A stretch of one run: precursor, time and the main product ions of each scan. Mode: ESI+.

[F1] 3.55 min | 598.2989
strong (>30%): 184.073 598.301
medium (5-30%): 107.048 125.001 185.076 283.169
weak (<5%): 167.069 189.123 345.157 595.332

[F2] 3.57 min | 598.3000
strong (>30%): 184.072 598.299
medium (5-30%): 104.109 125.000 185.077 283.170 284.173 482.705 595.240 595.341

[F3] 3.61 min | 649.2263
strong (>30%): 649.230
medium (5-30%): 181.089 184.071 227.150 260.084 292.148 360.087 625.328 645.245 646.254

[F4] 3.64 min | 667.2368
strong (>30%): 667.237
medium (5-30%): 137.065 209.084 335.194 365.192 393.190 413.174 490.722 664.241 665.202

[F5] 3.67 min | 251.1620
strong (>30%): 251.163
medium (5-30%): 81.073 87.048 97.067 109.102 146.926 207.137 223.077 238.091 242.094

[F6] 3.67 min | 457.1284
strong (>30%): 457.130
medium (5-30%): 107.055 119.061 247.168 347.160 361.187 413.108 439.229 454.278 455.231

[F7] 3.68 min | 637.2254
strong (>30%): 637.223
medium (5-30%): 133.066 173.055 179.018 307.165 323.141 430.156 440.147 635.208 635.378

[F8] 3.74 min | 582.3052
strong (>30%): 184.073 579.350 582.302
medium (5-30%): 185.076 203.138 205.104 281.139 431.091 579.295 580.360

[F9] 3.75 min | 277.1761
strong (>30%): 277.175
medium (5-30%): 239.074
weak (<5%): 121.038 187.036 192.093 207.031 223.141 231.146 234.101 267.178

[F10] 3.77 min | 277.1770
strong (>30%): 277.175
medium (5-30%): 95.058 121.104 195.040 195.071 208.816 219.071 260.171 267.143
weak (<5%): 262.101

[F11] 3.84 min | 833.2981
strong (>30%): 831.284 833.300
medium (5-30%): 175.036 205.045 385.128 388.143 417.153 462.186 523.176 635.224

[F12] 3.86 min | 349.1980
strong (>30%): 349.199
medium (5-30%): 107.082 120.081 179.071 251.134 278.181 317.170 329.123 347.185
weak (<5%): 133.107
